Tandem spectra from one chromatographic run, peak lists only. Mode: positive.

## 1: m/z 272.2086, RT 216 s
Minor (5-20%): m/z 109.1083, 144.0722, 153.9527, 158.9355, 168.0797, 173.0830, 175.0708, 176.0644, 202.1076, 214.1251, 256.1318, 257.1837
Major (20-50%): m/z 160.0752, 172.0738, 185.0777
Dominant (50-100%): m/z 159.0688, 184.0768, 270.1888

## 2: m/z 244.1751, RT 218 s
Trace (0-5%): m/z 77.0374, 120.0839, 145.0530, 168.0889, 173.0828, 186.0933, 202.1527
Minor (5-20%): m/z 130.0619, 150.0313, 160.0723, 175.0697, 176.0642, 184.0789, 185.0886, 242.1523
Major (20-50%): m/z 159.0676, 172.0768
Dominant (50-100%): m/z 244.1711

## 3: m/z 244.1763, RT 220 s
Minor (5-20%): m/z 116.0531, 130.0736, 144.0567, 146.0605, 160.0752, 161.0882, 162.0605, 168.0607, 175.0676, 185.0780, 186.0830, 202.0893, 215.0212
Major (20-50%): m/z 172.0781, 173.0798, 184.0777, 242.1526
Dominant (50-100%): m/z 159.0682

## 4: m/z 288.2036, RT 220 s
Minor (5-20%): m/z 158.0604, 188.0718, 227.1254
Major (20-50%): m/z 147.0714, 160.0785, 172.0809, 173.0828, 184.0739, 185.0851, 186.0525, 198.0860, 199.1010, 200.1028, 271.1858
Dominant (50-100%): m/z 159.0732, 175.0645, 270.1893, 286.1753

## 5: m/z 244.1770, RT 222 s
Trace (0-5%): m/z 120.0773, 145.0842, 156.0800, 160.0738, 174.0973, 192.9971, 200.1052, 213.0729
Minor (5-20%): m/z 131.0675, 158.0612, 168.0835, 173.0919, 184.0800, 185.0837, 186.0615, 242.1531
Major (20-50%): m/z 172.0749
Dominant (50-100%): m/z 159.0689

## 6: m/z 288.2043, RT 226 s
Trace (0-5%): m/z 131.0745
Minor (5-20%): m/z 147.0716, 160.0723, 161.0786, 170.0575, 172.0765, 173.0794, 175.0637, 184.0771, 186.0866, 188.0714, 196.0729, 198.0925, 202.0887
Major (20-50%): m/z 159.0702, 271.1885, 286.1801
Dominant (50-100%): m/z 270.1873

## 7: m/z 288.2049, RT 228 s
Trace (0-5%): m/z 73.0294, 130.0351, 197.0825, 272.1922
Minor (5-20%): m/z 160.0722, 162.0584, 172.0749, 175.0645, 184.0745, 185.0793, 186.0636, 188.0663, 198.0924, 199.0972, 271.1947
Major (20-50%): m/z 159.0689, 286.1812
Dominant (50-100%): m/z 270.1857

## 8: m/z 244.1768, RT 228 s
Minor (5-20%): m/z 130.0698, 131.0743, 132.0784, 135.0817, 139.1194, 158.0583, 162.0118, 168.0816, 173.0839, 175.0649, 186.0848, 198.1006
Major (20-50%): m/z 160.0761, 184.0752, 185.0798, 242.1545
Dominant (50-100%): m/z 159.0690, 172.0745

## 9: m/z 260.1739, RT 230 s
Minor (5-20%): m/z 147.0673, 158.0605, 162.0571, 174.0579, 176.0697, 183.0697, 184.0767, 185.0824, 188.0717, 189.0793, 198.0930, 199.0954, 258.1557
Major (20-50%): m/z 146.0615, 172.0785, 186.0908
Dominant (50-100%): m/z 159.0699, 175.0646

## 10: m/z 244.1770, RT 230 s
Trace (0-5%): m/z 95.8800, 163.0928, 186.0894, 188.0696, 198.0862
Minor (5-20%): m/z 117.0579, 146.0649, 147.0680, 158.0608, 160.0753, 161.0722, 173.0806, 175.0629
Major (20-50%): m/z 184.0744, 185.0839, 242.1539
Dominant (50-100%): m/z 159.0696, 172.0754

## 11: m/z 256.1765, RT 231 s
Minor (5-20%): m/z 130.0675, 133.0449, 156.0845, 170.0606, 174.0488, 196.0818, 199.0965, 202.0953, 210.0961, 212.1117, 240.1387
Major (20-50%): m/z 172.0759, 175.0658, 183.0744, 186.0585
Dominant (50-100%): m/z 159.0706, 184.0772, 198.0943

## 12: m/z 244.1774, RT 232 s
Trace (0-5%): m/z 120.0472, 145.0560, 161.0756, 175.0645, 183.0735
Minor (5-20%): m/z 130.0677, 160.0741, 168.0815, 173.0865, 186.0844
Major (20-50%): m/z 172.0781, 185.0826
Dominant (50-100%): m/z 159.0692, 184.0773, 242.1567

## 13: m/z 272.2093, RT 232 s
Trace (0-5%): m/z 106.0736, 170.0606, 188.0696, 200.1189
Minor (5-20%): m/z 117.0648, 146.0589, 160.0741, 168.0825, 172.0799, 173.0830, 175.0657, 198.0924, 199.0943
Major (20-50%): m/z 185.0831, 186.0875
Dominant (50-100%): m/z 159.0686, 184.0769, 270.1875

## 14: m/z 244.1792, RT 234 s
Trace (0-5%): m/z 130.0663, 158.0608
Minor (5-20%): m/z 160.0742, 173.0824
Major (20-50%): m/z 172.0778
Dominant (50-100%): m/z 159.0700

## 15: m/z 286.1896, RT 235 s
Minor (5-20%): m/z 162.0585, 170.1021, 192.0679
Major (20-50%): m/z 156.0856, 158.0607, 160.0791, 174.0534, 184.0742, 186.0866, 188.0751, 199.0922, 200.1033, 212.1013, 244.1757
Dominant (50-100%): m/z 159.0740, 172.0772, 175.0659, 198.0910

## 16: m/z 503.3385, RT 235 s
Trace (0-5%): m/z 239.1124, 251.0867
Minor (5-20%): m/z 135.1114, 153.1257, 211.0858, 242.1808, 245.1719, 246.0818, 246.1718, 258.1556, 260.1617, 282.1418, 342.9568, 368.6593, 409.1723, 488.2765, 500.2938
Dominant (50-100%): m/z 244.1706

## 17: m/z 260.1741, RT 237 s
Trace (0-5%): m/z 130.0675, 133.0529, 148.0718, 160.0738, 173.0865, 174.0573
Minor (5-20%): m/z 146.0628, 158.0591, 162.0554, 172.0761, 176.0686, 186.0906, 189.0792, 258.1801
Major (20-50%): m/z 147.0686, 159.0683, 188.0716
Dominant (50-100%): m/z 175.0639

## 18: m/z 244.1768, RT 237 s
Trace (0-5%): m/z 147.0713, 158.0518, 187.0605, 202.0842, 242.1501
Minor (5-20%): m/z 93.0549, 130.0691, 154.0711, 160.0728, 173.0736, 174.0905, 177.0466, 177.8192, 185.0908, 186.0547, 188.0693
Major (20-50%): m/z 172.0783
Dominant (50-100%): m/z 159.0682

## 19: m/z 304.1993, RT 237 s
Minor (5-20%): m/z 116.0530, 130.0618, 158.0650, 160.0723, 162.0580, 175.0590, 176.0677, 177.0720, 183.0679, 185.0854, 186.0882, 198.0917, 199.0942, 202.0855
Major (20-50%): m/z 159.0689, 184.0778, 287.1818
Dominant (50-100%): m/z 286.1783

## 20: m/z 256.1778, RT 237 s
Minor (5-20%): m/z 115.0595, 140.0531, 158.0605, 189.0794, 202.0982, 242.1477
Major (20-50%): m/z 146.0629, 174.0596, 184.0713, 187.0915, 188.0733
Dominant (50-100%): m/z 159.0690, 175.0646, 186.0600

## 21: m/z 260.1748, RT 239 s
Trace (0-5%): m/z 130.0658, 144.0464, 163.0595, 187.0957, 200.1087, 214.1250
Minor (5-20%): m/z 146.0608, 147.0680, 158.0619, 160.0720, 162.0570, 173.0827, 176.0699, 188.0739
Major (20-50%): m/z 172.0775, 175.0644, 186.0923
Dominant (50-100%): m/z 159.0697

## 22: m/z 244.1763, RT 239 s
Minor (5-20%): m/z 147.0715, 160.0804, 161.0721, 173.0794, 186.0557, 202.0804, 204.0515, 217.1109, 242.1621
Dominant (50-100%): m/z 159.0702, 172.0740

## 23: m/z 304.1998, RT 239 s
Trace (0-5%): m/z 132.0395, 147.0638, 170.0606, 178.0491, 203.0421, 288.1913, 297.7595
Minor (5-20%): m/z 115.0528, 159.0561, 174.0559, 176.0711, 186.0613, 202.0851, 214.0805, 226.1348
Major (20-50%): m/z 175.0646, 287.1845
Dominant (50-100%): m/z 286.1834

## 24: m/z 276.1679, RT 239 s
Trace (0-5%): m/z 172.0901, 173.0746
Minor (5-20%): m/z 147.0694, 148.0626, 157.8685, 158.0608, 160.0706, 162.0525, 176.0643, 188.0775, 189.0816, 202.0895, 273.1983, 276.1678
Major (20-50%): m/z 146.0620, 159.0698, 175.0642
Dominant (50-100%): m/z 274.1822

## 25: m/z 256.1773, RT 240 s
Minor (5-20%): m/z 129.0391, 146.0573, 226.1348
Major (20-50%): m/z 130.0693, 147.0623, 172.0768, 173.0880, 176.0771, 185.0789, 195.1100, 198.0862, 200.0766, 214.1226
Dominant (50-100%): m/z 159.0699, 175.0613, 184.0787, 186.0642, 188.0732

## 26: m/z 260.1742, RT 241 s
Trace (0-5%): m/z 133.0541, 144.0436, 148.0731, 174.0586, 187.0924, 258.1703
Minor (5-20%): m/z 147.0692, 158.0600, 160.0734, 162.0558, 172.0757, 176.0690, 186.0906, 189.0800
Major (20-50%): m/z 146.0621, 159.0694, 188.0712
Dominant (50-100%): m/z 175.0645

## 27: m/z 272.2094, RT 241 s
Trace (0-5%): m/z 130.0665, 146.0596, 157.0929, 158.0605, 168.0873, 174.0821, 199.1030, 200.1092
Minor (5-20%): m/z 160.0692, 173.0829, 175.0654, 186.0932, 198.0965
Major (20-50%): m/z 172.0774, 185.0842
Dominant (50-100%): m/z 159.0696, 184.0780, 270.1867

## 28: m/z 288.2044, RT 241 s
Minor (5-20%): m/z 147.0772, 172.0787, 173.0833, 189.0793, 199.1028, 212.1062
Major (20-50%): m/z 120.0453, 159.0696, 160.0769, 162.0562, 176.0706, 184.0756, 185.0837, 188.0743, 198.0927, 202.0889
Dominant (50-100%): m/z 175.0645, 286.1817

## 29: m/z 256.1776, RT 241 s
Minor (5-20%): m/z 119.0527, 132.0544, 145.0765, 156.0799, 158.0691, 160.0773, 172.0851, 174.0555, 184.0714, 185.0845, 189.0801, 200.1012, 201.0762
Major (20-50%): m/z 146.0638, 159.0676, 188.0726
Dominant (50-100%): m/z 175.0623, 186.0608

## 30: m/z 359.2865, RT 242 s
Minor (5-20%): m/z 109.0685, 159.0724, 175.0683, 199.0567, 200.1553, 202.1080, 222.2032, 258.1839, 261.1805, 267.1121
Dominant (50-100%): m/z 260.1652

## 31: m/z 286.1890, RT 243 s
Minor (5-20%): m/z 130.0648, 147.0716, 176.0560, 183.0703, 188.0743, 199.0924, 268.1650, 270.1881, 284.1946
Major (20-50%): m/z 158.0587, 172.0703, 175.0661, 184.0759, 185.0802, 186.0861, 198.0923
Dominant (50-100%): m/z 159.0694, 286.1851

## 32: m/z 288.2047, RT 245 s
Minor (5-20%): m/z 144.0444, 146.0580, 158.0623, 160.0769, 162.0546, 172.0746, 176.0687, 185.0848, 186.0843, 187.0657, 188.0706, 200.0947, 202.0912
Major (20-50%): m/z 175.0655, 184.0806, 198.0921
Dominant (50-100%): m/z 159.0679, 286.1818

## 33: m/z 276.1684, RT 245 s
Minor (5-20%): m/z 130.0655, 133.0523, 146.0628, 147.0689, 162.0585, 173.0831, 176.0673, 186.0915, 188.0659, 189.0815, 202.0833, 215.1266, 220.0986, 276.1662
Major (20-50%): m/z 159.0694, 273.1999
Dominant (50-100%): m/z 175.0634, 274.1846

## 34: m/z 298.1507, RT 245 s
Major (20-50%): m/z 146.0684, 159.0815, 160.0757, 161.0759, 173.0915, 175.0696, 177.0385, 200.1100, 246.9328
Dominant (50-100%): m/z 172.0846, 176.0730, 186.0906, 296.1967

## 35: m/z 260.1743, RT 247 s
Trace (0-5%): m/z 130.0688, 148.0729, 159.0704, 174.0559, 186.0576, 189.0790, 258.1762
Minor (5-20%): m/z 146.0622, 147.0680, 176.0684
Major (20-50%): m/z 188.0720
Dominant (50-100%): m/z 175.0643

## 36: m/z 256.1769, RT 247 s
Minor (5-20%): m/z 93.0548, 146.0641, 147.0616, 158.0684, 160.0773, 168.0833, 172.0739, 182.0945, 184.0769, 185.0826, 198.0930, 200.0653, 214.0848, 239.0429
Major (20-50%): m/z 159.0667, 175.0649, 188.0731
Dominant (50-100%): m/z 186.0540

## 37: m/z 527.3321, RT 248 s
Minor (5-20%): m/z 161.1446, 191.1675, 197.0106, 211.0915, 212.0867, 223.0868, 257.1626, 270.2745, 272.1991, 273.1032, 288.2122, 296.0016, 357.1878, 363.2445, 381.2657, 386.1675, 454.2814
Dominant (50-100%): m/z 270.1853

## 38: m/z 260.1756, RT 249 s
Minor (5-20%): m/z 146.0623, 147.0703, 176.0683, 188.0727, 189.0777
Dominant (50-100%): m/z 175.0657

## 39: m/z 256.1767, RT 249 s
Minor (5-20%): m/z 104.0546, 106.0669, 133.0561, 146.0664, 147.0703, 168.0794, 176.0702, 184.0754, 187.0510, 189.0813, 201.0755
Major (20-50%): m/z 174.0547, 185.0842, 188.0704
Dominant (50-100%): m/z 159.0699, 172.0794, 175.0648, 186.0601

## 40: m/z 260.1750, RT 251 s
Trace (0-5%): m/z 130.0675, 133.0532, 148.0719, 159.0651, 186.0564, 202.0873
Minor (5-20%): m/z 146.0622, 147.0679, 176.0681, 189.0776, 258.1787
Major (20-50%): m/z 188.0715
Dominant (50-100%): m/z 175.0643

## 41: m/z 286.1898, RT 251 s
Minor (5-20%): m/z 183.0730, 185.0842, 186.0698, 240.1428
Major (20-50%): m/z 160.0729, 162.0563, 174.0583, 176.0691, 188.0681, 212.1062, 284.1949
Dominant (50-100%): m/z 158.0599, 159.0690, 172.0758, 175.0637, 184.0763, 198.0926, 226.1251

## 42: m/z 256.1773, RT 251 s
Minor (5-20%): m/z 93.0547, 131.0740, 145.0527, 147.0686, 160.0701, 161.0393, 168.0789, 174.0565, 189.0742, 198.0885
Major (20-50%): m/z 175.0640, 188.0715, 214.1214
Dominant (50-100%): m/z 159.0661, 172.0770, 184.0788, 185.0835, 186.0586

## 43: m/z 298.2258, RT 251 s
Minor (5-20%): m/z 145.0527, 157.1001, 173.0856, 183.0676, 185.0739, 196.0721, 198.0984, 199.1039, 200.1092, 211.0899, 225.1191, 226.1209, 257.1624, 295.1903
Major (20-50%): m/z 172.0784, 184.0780
Dominant (50-100%): m/z 159.0719, 296.2043

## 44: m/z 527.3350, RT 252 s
Minor (5-20%): m/z 183.0848, 185.0912, 198.9927, 199.0736, 212.0865, 256.1673, 258.1839, 268.1640, 271.1891, 273.1830, 274.8438, 314.1808, 357.1702, 382.2862, 412.1045
Major (20-50%): m/z 272.1996, 381.2739
Dominant (50-100%): m/z 270.1878

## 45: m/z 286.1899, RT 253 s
Minor (5-20%): m/z 176.0751
Major (20-50%): m/z 160.0727, 162.0583, 183.0704, 185.0834, 186.0813, 188.0693, 199.0977, 200.0795, 201.0771, 212.1051, 268.1726
Dominant (50-100%): m/z 158.0591, 159.0680, 172.0757, 175.0636, 184.0756, 198.0939

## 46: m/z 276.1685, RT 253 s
Trace (0-5%): m/z 172.0754, 176.0705, 178.0485
Minor (5-20%): m/z 146.0611, 147.0682, 159.0676, 160.0731, 163.0576, 186.0928, 189.0807, 202.0850, 203.0947, 216.1063, 230.1198, 273.2053
Major (20-50%): m/z 188.0720
Dominant (50-100%): m/z 175.0630, 274.1837

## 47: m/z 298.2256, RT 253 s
Minor (5-20%): m/z 131.0594, 145.0450, 156.0950, 156.8764, 158.0683, 185.0850, 186.0985, 188.0777, 198.0855, 200.1002, 211.0944, 214.1150
Major (20-50%): m/z 160.0798, 173.0804, 184.0693, 296.2054
Dominant (50-100%): m/z 159.0659, 172.0762

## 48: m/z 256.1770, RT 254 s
Trace (0-5%): m/z 189.0755, 201.0752
Minor (5-20%): m/z 105.0386, 126.0584, 146.0624, 154.0708, 157.1001, 172.0762, 173.0806, 174.0553, 184.0809, 187.0517, 200.0710, 202.0888
Major (20-50%): m/z 159.0669, 175.0643, 188.0677
Dominant (50-100%): m/z 186.0554

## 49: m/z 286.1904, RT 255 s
Minor (5-20%): m/z 145.0529, 187.0597, 240.1364
Major (20-50%): m/z 158.0630, 160.0748, 162.0566, 172.0780, 183.0691, 185.0816, 188.0728, 199.0957, 212.1127, 284.2056
Dominant (50-100%): m/z 159.0685, 175.0635, 184.0768, 186.0600, 198.0936

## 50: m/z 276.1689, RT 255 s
Trace (0-5%): m/z 146.0601, 158.0643, 161.0684, 172.0794, 186.0902, 200.1107, 203.0890, 216.1018
Minor (5-20%): m/z 147.0712, 160.0714, 162.0561, 176.0729, 188.0733, 202.0884, 273.2053
Major (20-50%): m/z 159.0674
Dominant (50-100%): m/z 175.0634, 274.1843

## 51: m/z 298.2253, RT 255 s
Minor (5-20%): m/z 51.8984, 107.0868, 130.0690, 173.0910, 184.0780, 185.0861, 186.0918, 196.0813, 200.1060, 210.1131, 211.0996, 228.1421, 242.1475
Major (20-50%): m/z 160.0729, 198.0930, 296.2026
Dominant (50-100%): m/z 159.0682, 172.0757

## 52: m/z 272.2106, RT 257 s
Trace (0-5%): m/z 130.0657, 145.0510, 146.0609, 170.0584, 188.0725, 199.0981
Minor (5-20%): m/z 158.0602, 160.0729, 168.0815, 173.0822, 175.0641, 198.0912
Major (20-50%): m/z 185.0832, 186.0888
Dominant (50-100%): m/z 159.0693, 172.0760, 184.0770, 270.1879

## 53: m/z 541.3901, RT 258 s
Trace (0-5%): m/z 168.9811, 267.7465, 268.1743, 269.0205, 281.0926, 284.2003, 374.7290, 397.2561, 414.2033, 522.1837
Minor (5-20%): m/z 185.0825, 271.1856, 273.2094, 286.1866
Dominant (50-100%): m/z 270.1849, 272.2045

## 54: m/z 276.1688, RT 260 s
Trace (0-5%): m/z 147.0687, 148.0778, 161.0822, 178.0572, 189.0803, 201.1387, 202.0979
Minor (5-20%): m/z 146.0636, 159.0732, 160.0715, 172.0741, 173.0809, 174.0794, 176.0678, 188.0680
Major (20-50%): m/z 175.0634, 273.2047
Dominant (50-100%): m/z 274.1869

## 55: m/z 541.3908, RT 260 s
Trace (0-5%): m/z 159.0637, 274.1839, 337.2547
Minor (5-20%): m/z 273.2091
Major (20-50%): m/z 271.1877
Dominant (50-100%): m/z 270.1872, 272.2012

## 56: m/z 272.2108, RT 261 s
Trace (0-5%): m/z 130.0698, 145.0543, 158.0615, 174.0867, 175.0638, 187.0935, 199.0985, 200.1075
Minor (5-20%): m/z 160.0741, 168.0825, 173.0815, 198.0929
Major (20-50%): m/z 185.0845, 186.0905
Dominant (50-100%): m/z 159.0699, 172.0776, 184.0782, 270.1884

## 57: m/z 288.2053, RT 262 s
Minor (5-20%): m/z 130.0652, 158.0645, 160.0757, 173.0802, 176.0672, 183.0707, 185.0818, 188.0735, 199.0939, 214.1247
Major (20-50%): m/z 162.0538, 172.0769, 184.0757, 186.0821
Dominant (50-100%): m/z 159.0683, 175.0627, 198.0941, 286.1828

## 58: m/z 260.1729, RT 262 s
Trace (0-5%): m/z 119.0800, 130.0690, 148.0729, 162.8157, 174.9921, 184.0868, 200.0792, 216.1065
Minor (5-20%): m/z 146.0590, 147.0688, 174.0459, 176.0595, 187.0627, 188.0723, 189.0741
Major (20-50%): m/z 186.0559, 258.1516
Dominant (50-100%): m/z 175.0627

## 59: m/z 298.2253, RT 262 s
Trace (0-5%): m/z 158.0658, 174.0819, 184.0755, 189.8126, 197.1537, 200.0722, 203.8325, 215.0396, 241.1466
Minor (5-20%): m/z 145.0561, 147.0711, 160.0722, 161.0636, 175.0620
Major (20-50%): m/z 159.0678, 173.0802, 296.1957
Dominant (50-100%): m/z 172.0779

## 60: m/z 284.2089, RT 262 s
Minor (5-20%): m/z 162.0545, 202.0888, 211.1038, 212.1047
Major (20-50%): m/z 146.0583, 158.0605, 175.0611, 185.0841, 199.0923, 226.1205
Dominant (50-100%): m/z 159.0690, 172.0756, 183.0713, 184.0751, 186.0563, 188.0704, 198.0925, 284.2053

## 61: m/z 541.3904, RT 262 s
Trace (0-5%): m/z 159.0717, 316.0594, 368.4504, 437.2174
Minor (5-20%): m/z 273.2011
Major (20-50%): m/z 271.1909
Dominant (50-100%): m/z 270.1867, 272.2034

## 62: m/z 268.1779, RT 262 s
Trace (0-5%): m/z 158.0603, 173.0836, 183.0691, 199.0978
Minor (5-20%): m/z 160.0762, 168.0822, 186.0929, 198.0910
Major (20-50%): m/z 159.0686, 172.0777
Dominant (50-100%): m/z 184.0769, 185.0841

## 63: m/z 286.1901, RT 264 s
Minor (5-20%): m/z 146.0620, 160.0734, 176.0707, 186.0820, 199.0957, 200.1047, 212.1084, 268.1752
Major (20-50%): m/z 158.0619, 162.0562, 172.0767, 175.0639, 183.0686, 185.0837, 240.1397
Dominant (50-100%): m/z 159.0681, 184.0767, 198.0928

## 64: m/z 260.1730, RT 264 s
Trace (0-5%): m/z 130.0692, 132.0441, 140.8388, 159.0640, 161.8577, 174.1159, 185.0657, 200.0734
Minor (5-20%): m/z 133.0521, 146.0637, 176.0670, 187.0605, 189.0806
Major (20-50%): m/z 147.0689, 186.0568, 188.0710, 258.1491
Dominant (50-100%): m/z 175.0640

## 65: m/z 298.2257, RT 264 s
Minor (5-20%): m/z 145.0608, 158.0576, 162.0500, 174.0570, 183.0680, 185.0788, 186.1007, 198.0927, 200.1007, 210.0963, 213.9850, 223.0587
Major (20-50%): m/z 160.0733, 173.0853, 184.0785, 296.2040
Dominant (50-100%): m/z 159.0689, 172.0764

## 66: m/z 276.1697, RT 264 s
Trace (0-5%): m/z 146.0621, 189.0760, 202.0871
Minor (5-20%): m/z 147.0681, 176.0701, 188.0722, 273.2038
Major (20-50%): m/z 175.0634
Dominant (50-100%): m/z 274.1838

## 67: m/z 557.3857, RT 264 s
Trace (0-5%): m/z 110.0222, 162.0443, 184.0930, 185.0831, 188.0695, 212.1057, 213.1188, 289.1996, 298.2215, 327.0327
Minor (5-20%): m/z 198.0911, 271.1870, 273.2066
Major (20-50%): m/z 272.2019, 287.1848, 288.1940
Dominant (50-100%): m/z 270.1875, 286.1840

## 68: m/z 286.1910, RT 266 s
Minor (5-20%): m/z 146.0623, 160.0770, 176.0711, 183.0703, 188.0743, 199.0970, 212.1063, 240.1412, 284.2033
Major (20-50%): m/z 158.0624, 162.0568, 172.0778, 185.0843, 186.0829
Dominant (50-100%): m/z 159.0697, 175.0645, 184.0773, 198.0937

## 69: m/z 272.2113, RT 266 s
Trace (0-5%): m/z 146.0613, 147.0686, 187.0923, 188.0714, 199.1005
Minor (5-20%): m/z 158.0641, 160.0739, 168.0818, 173.0819, 175.0633, 186.0911, 198.0927
Major (20-50%): m/z 185.0844
Dominant (50-100%): m/z 159.0696, 172.0782, 184.0776, 270.1891

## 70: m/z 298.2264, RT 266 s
Trace (0-5%): m/z 145.0994, 211.0953
Minor (5-20%): m/z 130.0654, 146.0607, 158.0667, 174.0627, 183.0697, 184.0741, 185.0854, 186.0968, 187.0919, 199.0958, 210.0984
Major (20-50%): m/z 160.0719, 173.0826, 296.2029
Dominant (50-100%): m/z 159.0680, 172.0780

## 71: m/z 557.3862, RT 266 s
Trace (0-5%): m/z 162.0608, 198.1133, 279.7702, 339.1783, 384.0048, 520.8176
Minor (5-20%): m/z 240.1389, 271.1881, 273.2027, 274.1749, 285.2093, 287.1852, 289.2029, 298.2259
Major (20-50%): m/z 286.1806, 288.1971
Dominant (50-100%): m/z 270.1875, 272.2043

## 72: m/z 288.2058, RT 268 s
Minor (5-20%): m/z 147.0681, 158.0624, 160.0740, 173.0784, 176.0693, 189.0772, 198.0913, 202.0897, 228.1407
Major (20-50%): m/z 146.0609, 162.0538, 172.0771, 184.0782, 188.0712
Dominant (50-100%): m/z 159.0686, 175.0637, 186.0841, 286.1812

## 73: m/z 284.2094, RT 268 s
Minor (5-20%): m/z 132.0451, 147.0714, 183.0705, 199.1011, 240.1411
Major (20-50%): m/z 146.0622, 160.0756, 162.0524, 174.0594, 175.0643, 185.0840, 188.0746, 212.1111
Dominant (50-100%): m/z 159.0679, 172.0773, 184.0754, 186.0612, 198.0916

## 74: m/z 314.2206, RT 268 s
Major (20-50%): m/z 113.0040, 144.0439, 145.0531, 153.0208, 158.0587, 160.0947, 172.0696, 177.0382, 182.1463, 184.0727, 188.0749, 196.0816, 214.1156, 294.1843
Dominant (50-100%): m/z 159.0742, 174.0552, 175.0652, 296.1908

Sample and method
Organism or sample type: Pseudomonas aeruginosa
Acquired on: microTOF LC
Genotype: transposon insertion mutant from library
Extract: ethyl acetate/methanol
Strain: PA14
Data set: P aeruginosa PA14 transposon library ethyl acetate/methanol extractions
